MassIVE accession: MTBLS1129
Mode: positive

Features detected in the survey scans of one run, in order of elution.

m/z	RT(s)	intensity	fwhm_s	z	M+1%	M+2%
792.243	156	5.7e3	2	-	-	-
671.063	156	5.5e3	2	-	-	-
994.106	156	5.5e3	2	-	-	-
834.915	156	5.1e3	2	-	-	-
715.793	156	4.7e3	2	-	-	-
670.781	156	4.4e3	3	-	-	-
782.568	156	4.4e3	3	2	52	-
671.209	156	4.4e3	2	-	-	-
661.344	156	3.8e3	3	-	-	-
694.931	156	3.7e3	2	-	-	-
594.436	156	3.6e3	2	-	-	-
840.739	156	3.4e3	2	-	-	-
782.407	156	3.3e3	2	3	118	-
749.228	156	3.1e3	2	3	113	-
619.319	156	3.1e3	2	-	-	-
619.195	156	3.0e3	2	-	-	-
621.951	156	2.7e3	2	-	-	-
448.189	157	1.8e4	2	3	66	-
671.775	157	5.6e3	2	2	63	-
670.925	157	5.1e3	3	-	-	-
621.075	157	5.1e3	2	1	25	-
460.838	157	4.5e3	2	3	70	-
642.480	157	4.3e3	2	-	-	-
770.402	157	4.3e3	3	1	65	-
749.394	157	4.1e3	3	-	-	-
924.673	157	3.5e3	2	-	-	-
642.622	157	3.4e3	2	-	-	-
642.336	157	3.3e3	2	-	-	-
834.081	157	3.1e3	2	-	-	-
642.765	157	2.9e3	2	-	-	-
831.749	157	2.7e3	2	3	106	-
516.289	157	2.7e3	2	-	-	-
605.327	157	2.9e3	2	-	-	-
442.593	157	4.2e3	2	-	-	-
403.894	157	3.4e3	2	3	50	-
745.418	157	3.1e3	1	-	-	-
574.497	158	5.1e3	2	-	-	-
456.649	158	5.0e3	3	-	-	-
520.505	158	4.2e3	2	-	-	-
574.696	158	3.9e3	2	-	-	-
574.292	158	3.5e3	3	-	-	-
520.306	158	3.4e3	2	-	-	-
147.035	158	3.2e3	18	-	-	-
520.703	158	3.2e3	3	-	-	-
456.849	158	7.3e3	2	-	-	-
570.804	158	3.7e3	2	-	-	-
343.235	158	3.2e3	2	2	39	-
570.553	158	3.2e3	2	2	90	-
733.845	158	8.1e3	2	2	63	-
502.216	158	6.4e3	2	3	70	-
177.138	158	3.2e3	5	-	-	-
752.822	158	3.0e3	2	-	-	-
246.170	159	2.4e4	3	-	-	-
507.935	159	3.5e3	2	3	59	-
677.351	159	3.3e3	2	-	-	-
190.089	159	4.5e3	2	-	-	-
373.149	159	3.4e3	2	-	-	-
494.773	159	3.2e3	3	-	-	-
366.900	159	4.0e3	2	3	48	-
458.256	159	3.2e3	3	-	-	-
371.225	160	1.4e4	2	1	16	-
126.992	160	3.7e3	3	-	-	-
409.180	160	3.4e3	2	-	-	-
495.257	160	3.4e3	1	-	-	-
593.907	160	8.0e3	2	-	-	-
594.108	160	6.8e3	2	-	-	-
593.705	160	5.5e3	2	-	-	-
257.979	160	4.6e3	2	-	-	-
742.130	160	2.8e3	2	2	56	-
667.095	160	2.0e4	2	1	7	-
666.844	160	1.5e4	2	2	114	-
667.596	160	7.2e3	2	-	-	-
298.045	160	4.3e3	3	-	-	-
676.577	160	3.8e3	2	-	-	-
594.309	160	3.6e3	3	-	-	-
888.782	160	3.2e3	2	3	138	-
699.354	161	8.8e3	2	-	-	-
699.101	161	5.8e3	2	2	119	-
687.320	161	5.3e3	2	2	71	-
368.699	161	3.8e3	2	2	48	-
417.453	161	9.8e3	2	2	46	-
556.263	161	6.2e3	2	3	85	-
814.916	161	5.4e3	2	2	90	-
257.975	161	4.3e3	9	-	-	-
377.146	161	4.0e3	2	-	-	-
605.310	161	4.0e3	2	2	65	-
336.192	161	3.9e3	2	-	-	-
627.292	161	3.4e3	2	-	-	-
537.617	161	3.1e3	2	3	105	-
577.352	161	2.7e3	2	-	-	-
272.186	161	1.2e4	2	-	-	-
215.125	161	1.0e4	4	-	-	-
417.702	161	8.6e3	2	-	-	-
450.502	161	5.2e3	3	-	-	-
450.251	161	4.2e3	2	2	56	-
129.979	161	3.4e3	45	-	-	-
672.347	161	3.2e3	2	2	71	-
617.361	162	1.3e4	2	1	27	-
417.950	162	4.5e3	2	-	-	-
777.635	162	2.5e4	2	1	36	-
220.063	162	1.7e4	2	-	-	-
147.091	162	1.1e4	4	1	12	-
541.287	162	6.5e3	2	2	50	-
787.369	162	6.3e3	2	2	63	-
174.059	162	5.6e3	2	-	-	-
506.624	162	4.6e3	3	-	-	-
787.122	162	4.6e3	2	2	113	-
830.599	162	4.5e3	2	-	-	-
830.392	162	4.4e3	3	-	-	-
630.098	162	4.3e3	2	-	-	-
630.300	162	4.0e3	2	-	-	-
830.196	162	3.7e3	3	-	-	-
948.460	162	2.4e4	2	1	11	-
948.211	162	1.9e4	2	2	104	-
758.572	162	1.8e4	2	1	71	-
766.562	162	1.3e4	2	-	-	-
948.962	162	1.1e4	1	-	-	-
766.362	162	9.1e3	2	1	22	-
766.760	162	8.3e3	3	-	-	-
947.960	162	8.0e3	2	-	-	-
174.056	162	5.7e3	3	-	-	-
766.961	162	5.4e3	2	-	-	-
957.947	162	5.1e3	2	-	-	-
330.203	162	4.5e3	2	-	-	-
504.584	162	3.8e3	3	3	92	-
957.696	162	3.8e3	2	2	108	-
830.402	162	3.6e3	4	-	-	-
793.184	162	3.6e3	3	-	-	-
793.582	162	3.3e3	3	-	-	-
767.166	162	3.0e3	2	-	-	-
763.570	162	2.9e3	2	-	-	-
774.151	162	2.9e3	2	-	-	-
793.379	163	3.7e3	3	-	-	-
493.787	163	3.4e3	2	2	53	-
118.064	163	4.4e3	2	-	-	-
583.897	163	4.4e3	2	-	-	-
640.325	163	3.0e3	3	2	73	-
749.374	163	1.0e4	2	2	50	-
486.588	163	6.6e3	2	-	-	-
749.122	163	6.5e3	2	2	128	-
583.699	163	6.1e3	2	-	-	-
583.500	163	5.4e3	2	-	-	-
486.415	163	3.8e3	2	3	143	-
584.100	163	3.2e3	2	-	-	-
486.915	163	3.1e3	2	-	-	-
457.785	163	2.7e3	2	-	-	-
516.307	164	6.4e3	2	2	52	-
583.906	164	5.4e3	3	-	-	-
236.073	164	3.1e3	3	-	-	-
320.724	164	2.8e3	2	-	-	-
491.931	164	9.2e3	2	3	73	-
622.801	164	7.5e3	2	2	66	-
506.270	164	6.1e3	3	-	-	-
517.259	164	5.0e3	2	2	48	-
737.390	164	3.3e3	3	2	72	-
403.207	164	3.2e3	2	-	-	-
578.812	164	2.9e3	3	-	-	-
495.286	164	2.7e3	3	-	-	-
394.872	164	5.1e3	2	3	58	-
487.981	164	3.4e3	2	-	-	-
478.487	165	1.9e4	2	-	-	-
478.237	165	1.8e4	2	2	58	-
413.883	165	7.5e3	2	3	61	-
478.988	165	4.8e3	2	-	-	-
400.584	165	4.8e3	2	3	62	-
638.317	165	2.7e3	2	-	-	-
637.312	165	7.9e3	2	3	92	-
431.231	165	4.7e3	2	-	-	-
487.729	165	3.4e3	2	-	-	-
453.207	165	3.2e3	2	-	-	-
506.772	165	3.1e3	3	-	-	-
717.701	165	2.9e3	2	3	124	-
620.311	165	2.9e3	2	2	63	-
538.784	165	1.7e4	2	-	-	-
538.528	165	1.4e4	2	2	78	-
415.254	165	9.3e3	2	-	-	-
539.287	165	5.0e3	2	-	-	-
431.027	165	4.5e3	2	-	-	-
431.429	165	3.7e3	2	-	-	-
548.273	165	2.8e3	3	-	-	-
263.138	166	2.5e4	2	1	12	-
300.199	166	1.3e4	3	2	36	-
167.551	166	4.5e3	4	-	-	-
514.802	166	4.1e3	2	2	70	-
343.540	166	1.3e4	2	3	58	-
525.867	166	4.9e3	1	-	-	-
526.068	166	3.8e3	2	-	-	-
360.237	166	3.6e3	2	-	-	-
525.664	166	3.5e3	2	-	-	-
556.336	166	3.2e3	3	2	53	-
343.128	166	6.4e3	2	-	-	-
507.935	166	3.3e3	2	3	102	-
381.204	166	2.9e3	2	-	-	-
416.199	167	4.0e3	2	2	36	-
492.649	167	3.1e3	2	-	-	-
248.223	167	1.3e4	2	-	-	-
544.626	167	4.5e3	2	3	83	-
442.926	167	8.1e3	2	-	-	-
441.788	167	5.1e3	2	-	-	-
882.564	167	2.9e3	2	-	-	-
